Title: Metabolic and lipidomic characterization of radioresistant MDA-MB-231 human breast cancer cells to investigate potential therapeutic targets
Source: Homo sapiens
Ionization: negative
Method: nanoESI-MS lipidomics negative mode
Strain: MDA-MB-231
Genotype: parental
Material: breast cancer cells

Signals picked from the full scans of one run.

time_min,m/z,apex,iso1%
1.50,510.2,2.9e3,-
1.50,549.1,2.8e3,-
1.50,812.5,2.8e3,-
1.50,844.4,2.3e3,73
1.50,599.8,2.1e3,-
1.51,613.3,3.7e3,-
1.51,598.2,2.9e3,-
1.51,606.4,2.7e3,-
1.51,776.7,2.7e3,-
1.51,883.7,2.7e3,-
1.51,591.7,2.6e3,-
1.51,620.2,2.3e3,-
1.51,648.3,2.2e3,-
1.51,593.7,4.6e3,-
1.51,764.6,2.4e3,-
1.51,778.6,2.2e3,-
1.51,809.0,3.7e3,-
1.51,551.9,2.6e3,-
1.51,616.0,4.9e3,-
1.51,611.5,4.5e3,-
1.51,591.0,3.4e3,-
1.51,634.9,2.2e3,-
1.51,553.0,2.1e3,-
1.52,560.3,4.5e3,-
1.52,509.9,3.3e3,-
1.52,551.1,2.9e3,-
1.52,512.2,2.7e3,-
1.52,1066.6,2.8e3,-
1.52,605.9,2.3e3,-
1.52,539.1,5.0e3,-
1.52,838.6,2.1e3,62
1.53,578.0,5.0e3,-
1.53,609.7,4.4e3,-
1.53,617.1,3.5e3,-
1.53,718.8,2.8e3,-
1.53,507.2,2.3e3,-
1.53,634.7,2.1e3,-
1.53,624.5,2.0e3,-
1.53,835.1,3.4e3,-
1.53,836.5,3.2e3,59
